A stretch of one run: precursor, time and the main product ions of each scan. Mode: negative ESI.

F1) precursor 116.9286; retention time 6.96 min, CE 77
* 73.0295 (100)
* 99.0088 (10)
* 116.9286 (8)

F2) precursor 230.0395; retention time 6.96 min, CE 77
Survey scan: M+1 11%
* 61.9883 (100)
* 127.0514 (5)
* 145.0619 (25)

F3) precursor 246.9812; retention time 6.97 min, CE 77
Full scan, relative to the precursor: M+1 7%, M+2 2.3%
* 59.0138 (100)
* 141.0170 (40)
* 164.9784 (3)
* 167.0442 (2)

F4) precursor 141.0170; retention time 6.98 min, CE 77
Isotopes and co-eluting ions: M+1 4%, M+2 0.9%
* 59.0138 (100)

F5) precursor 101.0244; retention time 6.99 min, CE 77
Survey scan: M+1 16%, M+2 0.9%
* 41.0033 (6)
* 57.0346 (100)
* 101.0245 (30)

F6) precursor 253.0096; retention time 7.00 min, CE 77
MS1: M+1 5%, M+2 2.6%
* 78.9590 (100)
* 96.9696 (4)
* 171.0064 (51)

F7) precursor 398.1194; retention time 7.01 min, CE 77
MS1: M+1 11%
* 59.0139 (100)
* 61.9884 (22)
* 78.9591 (21)
* 141.0170 (63)
* 152.9959 (19)
* 234.9992 (2)
* 242.0804 (4)

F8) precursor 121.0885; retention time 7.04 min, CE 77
* 53.7130 (1)
* 57.3089 (1)
* 68.1551 (1)
* 121.0886 (100)

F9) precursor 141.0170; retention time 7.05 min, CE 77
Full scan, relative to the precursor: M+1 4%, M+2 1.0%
* 59.0139 (100)

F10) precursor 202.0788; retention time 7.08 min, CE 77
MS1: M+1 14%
* 59.0139 (100)
* 63.0477 (4)
* 78.9593 (13)
* 159.0333 (6)
* 180.8803 (4)
* 186.9299 (4)

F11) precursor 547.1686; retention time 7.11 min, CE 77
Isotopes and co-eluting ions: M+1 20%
* 78.9591 (2)
* 179.0562 (3)
* 187.0420 (11)
* 205.0525 (10)
* 367.1051 (100)

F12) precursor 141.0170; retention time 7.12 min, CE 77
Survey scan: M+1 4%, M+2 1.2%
* 59.0139 (100)

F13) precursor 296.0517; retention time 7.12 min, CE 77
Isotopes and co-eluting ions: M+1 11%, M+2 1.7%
* 78.9590 (89)
* 140.0119 (47)
* 152.9959 (14)
* 214.0486 (100)

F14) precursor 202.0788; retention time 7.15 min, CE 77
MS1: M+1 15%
* 59.0138 (100)
* 61.0731 (11)
* 99.9258 (15)
* 115.9208 (26)
* 116.9212 (22)
* 183.1798 (10)
* 185.0694 (12)

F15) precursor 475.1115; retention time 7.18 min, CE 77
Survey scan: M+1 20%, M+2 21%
* 54.9763 (10)
* 56.9803 (9)
* 72.9198 (9)
* 133.0146 (15)
* 150.0173 (12)
* 167.0440 (11)
* 181.0598 (30)
* 183.9927 (17)
* 207.0386 (16)
* 238.0814 (18)
* 250.0822 (15)
* 274.1559 (9)
* 294.0714 (14)
* 314.7089 (10)
* 328.0615 (100)
* 430.8570 (10)
* 430.8910 (12)
* 443.7496 (10)

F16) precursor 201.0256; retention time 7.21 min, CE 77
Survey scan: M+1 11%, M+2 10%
* 59.0139 (100)
* 157.0360 (5)
* 201.0256 (9)

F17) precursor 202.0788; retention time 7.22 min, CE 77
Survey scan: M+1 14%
* 59.0138 (100)
* 69.9643 (7)
* 119.8385 (8)
* 181.0427 (8)

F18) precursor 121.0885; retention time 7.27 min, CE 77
* 42.9874 (1)
* 61.0208 (2)
* 121.0886 (100)

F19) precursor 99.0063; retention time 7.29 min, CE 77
* 49.0648 (2)
* 53.9258 (3)
* 59.0139 (100)
* 88.1162 (2)
* 99.0092 (5)

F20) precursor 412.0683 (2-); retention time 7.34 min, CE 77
* 96.9696 (19)
* 107.0366 (7)
* 134.0473 (100)
* 158.9254 (31)
* 174.9803 (7)
* 211.0012 (14)
* 247.9712 (8)
* 272.9572 (11)
* 315.0240 (7)
* 339.0784 (9)
* 346.0562 (7)
* 357.0882 (6)
* 398.1147 (9)
* 408.0115 (9)
* 416.1256 (6)
* 478.0816 (11)
* 686.1439 (6)
* 745.1807 (8)

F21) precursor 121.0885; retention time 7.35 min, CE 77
* 42.0669 (1)
* 61.0205 (3)
* 121.0886 (100)

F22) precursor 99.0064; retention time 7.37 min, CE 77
* 59.0139 (100)
* 75.8730 (2)
* 99.0091 (5)

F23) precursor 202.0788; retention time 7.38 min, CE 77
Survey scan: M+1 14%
* 59.0138 (100)
* 61.9885 (9)
* 126.9113 (4)
* 159.0334 (5)

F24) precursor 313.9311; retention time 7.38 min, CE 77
* 61.9883 (100)
* 197.9579 (7)
* 198.9546 (3)

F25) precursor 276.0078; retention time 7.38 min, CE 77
* 61.9883 (100)
* 69.0555 (4)
* 105.0010 (4)
* 121.9479 (4)

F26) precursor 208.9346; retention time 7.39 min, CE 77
* 57.9958 (31)
* 121.0298 (100)
* 142.9319 (30)
* 170.0647 (34)

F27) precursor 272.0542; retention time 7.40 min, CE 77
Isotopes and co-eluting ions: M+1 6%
* 72.9462 (2)
* 78.9590 (100)
* 96.9699 (4)
* 99.9257 (12)
* 112.9164 (2)
* 116.9286 (41)
* 133.0976 (2)
* 143.0465 (3)
* 171.0063 (65)
* 198.9535 (2)
* 199.9541 (3)
* 204.0744 (2)

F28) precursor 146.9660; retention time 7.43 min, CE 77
* 45.9935 (4)
* 57.0346 (3)
* 61.9884 (100)
* 85.0295 (4)
* 101.0243 (3)
* 103.0401 (3)
* 129.0195 (15)

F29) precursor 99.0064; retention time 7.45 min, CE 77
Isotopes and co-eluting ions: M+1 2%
* 56.9168 (2)
* 59.0138 (100)
* 71.0140 (3)
* 99.0089 (6)

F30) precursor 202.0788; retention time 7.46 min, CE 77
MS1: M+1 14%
* 59.0139 (100)
* 73.9371 (5)
* 184.7929 (5)

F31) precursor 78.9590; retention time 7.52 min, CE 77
* 56.9214 (1)
* 62.9641 (2)
* 75.0312 (1)
* 78.9590 (100)

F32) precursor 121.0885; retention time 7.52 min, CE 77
* 61.0205 (2)
* 121.0886 (100)

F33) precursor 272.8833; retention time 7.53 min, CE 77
* 76.9702 (3)
* 78.9593 (4)
* 99.9258 (37)
* 116.9286 (100)
* 154.9473 (3)
* 177.9037 (2)
* 254.8731 (3)
* 272.8834 (14)

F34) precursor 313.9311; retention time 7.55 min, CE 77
* 61.9883 (100)
* 78.9592 (2)
* 197.9581 (3)

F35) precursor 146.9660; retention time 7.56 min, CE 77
* 45.9935 (3)
* 57.0347 (3)
* 61.9883 (100)
* 85.0297 (3)
* 101.0246 (3)
* 103.0402 (2)
* 129.0194 (12)

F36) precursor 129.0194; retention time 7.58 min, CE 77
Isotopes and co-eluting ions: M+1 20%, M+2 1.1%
* 85.0295 (100)
* 86.0329 (3)
* 129.0194 (13)

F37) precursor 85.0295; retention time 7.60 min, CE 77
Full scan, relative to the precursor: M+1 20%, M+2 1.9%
* 44.7112 (1)
* 45.1687 (1)
* 45.5613 (1)
* 46.7464 (2)
* 66.8771 (1)
* 67.0143 (1)
* 70.2988 (1)
* 74.5924 (1)
* 81.5745 (1)
* 85.0295 (100)

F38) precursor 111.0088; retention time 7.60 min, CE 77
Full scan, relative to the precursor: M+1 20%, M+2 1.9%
* 41.0033 (2)
* 41.9986 (4)
* 67.0190 (13)
* 78.9591 (100)
* 111.0089 (37)

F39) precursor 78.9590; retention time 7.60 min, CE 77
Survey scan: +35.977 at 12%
* 49.0586 (1)
* 78.9591 (100)

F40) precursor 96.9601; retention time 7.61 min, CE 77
* 79.9574 (23)
* 96.9601 (100)

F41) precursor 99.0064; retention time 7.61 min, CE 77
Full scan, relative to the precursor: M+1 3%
* 55.0190 (3)
* 55.0670 (3)
* 55.9001 (3)
* 59.0139 (85)
* 79.9573 (4)
* 81.9532 (100)
* 99.0093 (4)

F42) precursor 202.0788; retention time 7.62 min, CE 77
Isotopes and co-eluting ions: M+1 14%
* 59.0138 (100)
* 93.1063 (7)
* 97.0303 (8)
* 149.0185 (9)
* 174.0944 (7)

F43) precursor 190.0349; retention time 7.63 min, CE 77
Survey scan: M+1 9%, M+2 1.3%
* 101.0519 (100)
* 127.0312 (12)
* 145.0418 (14)

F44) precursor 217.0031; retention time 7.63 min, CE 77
* 59.0139 (4)
* 79.9574 (21)
* 96.9601 (100)

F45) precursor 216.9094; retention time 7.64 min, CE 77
* 59.0139 (4)
* 79.9574 (20)
* 96.9601 (100)

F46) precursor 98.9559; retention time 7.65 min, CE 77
* 59.0139 (4)
* 79.9574 (1)
* 81.9532 (20)
* 98.9560 (100)

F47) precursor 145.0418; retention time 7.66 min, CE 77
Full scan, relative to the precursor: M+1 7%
* 101.0519 (100)
* 145.0418 (10)

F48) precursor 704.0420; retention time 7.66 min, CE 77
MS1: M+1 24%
* 78.9591 (100)
* 96.9697 (9)
* 111.0201 (5)
* 158.9254 (23)
* 174.9801 (2)
* 176.9359 (6)
* 272.9571 (13)
* 282.0387 (13)
* 323.0279 (5)
* 362.0040 (7)
* 384.9839 (21)
* 402.9940 (10)
* 606.0746 (37)

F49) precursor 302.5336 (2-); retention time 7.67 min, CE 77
* 74.8941 (3)
* 76.9494 (3)
* 78.9591 (100)
* 79.9575 (4)
* 90.0511 (3)
* 96.9602 (16)
* 96.9698 (12)
* 101.3201 (3)
* 111.0201 (35)
* 131.1303 (4)
* 133.0143 (6)
* 158.9254 (18)
* 272.9580 (5)
* 282.0210 (4)
* 282.0375 (14)
* 300.0494 (6)
* 379.6258 (3)
* 563.0669 (4)

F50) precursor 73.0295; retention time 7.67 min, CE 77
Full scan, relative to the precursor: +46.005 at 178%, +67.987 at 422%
* 44.9983 (2)
* 73.0296 (100)

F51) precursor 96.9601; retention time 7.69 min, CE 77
* 78.9591 (9)
* 79.9574 (20)
* 96.9601 (100)

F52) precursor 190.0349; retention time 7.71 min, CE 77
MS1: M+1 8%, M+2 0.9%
* 101.0519 (100)
* 127.0312 (11)
* 145.0418 (15)

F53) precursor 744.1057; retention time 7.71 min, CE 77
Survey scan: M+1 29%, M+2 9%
* 78.9590 (100)
* 96.9696 (5)
* 134.0472 (11)
* 180.9077 (2)
* 198.9179 (3)
* 211.0013 (10)
* 240.9283 (3)
* 294.9394 (5)
* 312.9500 (16)
* 328.0453 (3)
* 346.0550 (9)
* 368.0375 (4)
* 388.0659 (3)
* 429.9933 (9)
* 448.0038 (25)
* 472.0037 (3)
* 490.0146 (15)
* 562.0355 (13)

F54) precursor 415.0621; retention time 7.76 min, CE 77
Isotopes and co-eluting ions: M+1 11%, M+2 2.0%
* 78.9590 (100)
* 96.9696 (5)
* 152.9959 (39)
* 171.0063 (6)
* 241.0121 (26)
* 259.0228 (2)
* 280.9928 (2)
* 333.0594 (82)
* 355.0282 (4)

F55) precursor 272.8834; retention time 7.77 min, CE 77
* 76.9702 (2)
* 78.9592 (2)
* 99.9258 (37)
* 116.9286 (100)
* 154.9473 (2)
* 177.9034 (3)
* 254.8726 (6)
* 272.8832 (16)

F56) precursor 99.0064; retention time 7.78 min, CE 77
* 59.0138 (100)
* 99.0088 (3)

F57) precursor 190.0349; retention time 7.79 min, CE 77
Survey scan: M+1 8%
* 101.0519 (100)
* 122.0117 (4)
* 127.0314 (14)
* 145.0420 (14)

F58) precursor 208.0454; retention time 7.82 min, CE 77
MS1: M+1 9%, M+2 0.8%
* 73.0570 (23)
* 83.0413 (4)
* 87.0088 (36)
* 101.0519 (21)
* 103.0312 (18)
* 127.0312 (71)
* 128.0345 (100)
* 190.0349 (3)
* 208.0455 (13)

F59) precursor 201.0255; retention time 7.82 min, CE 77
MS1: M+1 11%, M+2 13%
* 59.0139 (100)
* 62.9642 (7)
* 78.9591 (10)
* 93.0347 (3)
* 157.0361 (5)
* 159.0150 (2)
* 201.0255 (12)

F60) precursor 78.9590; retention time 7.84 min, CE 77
* 62.9641 (2)
* 78.9590 (100)

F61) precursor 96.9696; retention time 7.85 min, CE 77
* 76.9699 (2)
* 78.9591 (100)
* 79.9574 (53)
* 96.9695 (39)

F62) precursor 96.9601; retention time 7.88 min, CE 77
* 78.9591 (45)
* 79.9573 (20)
* 96.9601 (100)

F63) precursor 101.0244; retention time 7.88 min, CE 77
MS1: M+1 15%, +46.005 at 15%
* 41.0034 (8)
* 46.0366 (3)
* 55.0191 (3)
* 56.9959 (3)
* 57.0346 (100)
* 59.0140 (5)
* 71.0140 (7)
* 73.0295 (5)
* 101.0245 (44)

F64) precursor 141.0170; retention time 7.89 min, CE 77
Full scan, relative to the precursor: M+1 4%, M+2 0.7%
* 59.0139 (100)

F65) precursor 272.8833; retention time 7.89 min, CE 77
* 76.9701 (2)
* 78.9591 (14)
* 96.9697 (13)
* 99.9258 (39)
* 116.9286 (100)
* 154.9478 (2)
* 177.9034 (3)
* 254.8727 (5)
* 272.8832 (17)

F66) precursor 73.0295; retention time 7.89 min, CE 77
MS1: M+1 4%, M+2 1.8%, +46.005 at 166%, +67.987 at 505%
* 44.9982 (2)
* 73.0295 (100)

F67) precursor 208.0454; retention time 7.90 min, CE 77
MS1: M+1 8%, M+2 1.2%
* 73.0569 (21)
* 83.0413 (2)
* 87.0087 (36)
* 101.0519 (18)
* 103.0311 (18)
* 127.0312 (70)
* 128.0345 (100)
* 145.0418 (2)
* 190.0344 (2)
* 208.0454 (15)

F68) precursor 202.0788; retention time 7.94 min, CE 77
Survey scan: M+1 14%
* 59.0139 (100)
* 87.7249 (4)
* 97.5834 (5)

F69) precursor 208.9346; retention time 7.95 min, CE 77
* 73.0568 (13)
* 74.0604 (9)
* 77.9809 (6)
* 78.9592 (16)
* 87.0090 (12)
* 88.0124 (20)
* 102.0553 (11)
* 104.0347 (11)
* 121.0298 (27)
* 127.0316 (9)
* 128.0345 (100)
* 129.0379 (57)
* 143.0860 (7)
* 154.9475 (11)

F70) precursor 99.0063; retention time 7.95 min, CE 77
* 42.0400 (2)
* 53.9275 (2)
* 55.0191 (2)
* 59.0139 (100)
* 99.0093 (3)

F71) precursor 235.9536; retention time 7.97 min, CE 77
* 59.0139 (4)
* 61.9883 (100)
* 121.0407 (4)
* 137.9911 (2)
* 154.0123 (3)
* 154.0622 (4)

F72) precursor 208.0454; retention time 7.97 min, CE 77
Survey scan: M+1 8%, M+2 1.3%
* 73.0570 (24)
* 83.0413 (3)
* 87.0088 (38)
* 101.0518 (19)
* 103.0312 (19)
* 127.0312 (70)
* 128.0345 (100)
* 190.0352 (3)
* 208.0453 (13)

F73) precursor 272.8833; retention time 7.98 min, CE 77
* 76.9701 (2)
* 78.9589 (6)
* 96.9696 (2)
* 99.9258 (33)
* 116.9286 (100)
* 117.9289 (3)
* 154.9474 (3)
* 177.9035 (2)
* 254.8731 (3)
* 272.8834 (15)

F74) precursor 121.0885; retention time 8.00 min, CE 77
* 52.9194 (2)
* 61.0206 (2)
* 121.0886 (100)

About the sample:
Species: Mus musculus
MS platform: Thermo orbitrap exploris 240
This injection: material: differentiated brown adipocytes; time: 24 h; treatment: 13C-labelled BCAA (Leu, Ile, Val) tracer; genotype: MBC knockout; chromatography: HILIC; ACQUITY UPLC BEH Amide (100 × 2.1mm, 1.7um)
Project: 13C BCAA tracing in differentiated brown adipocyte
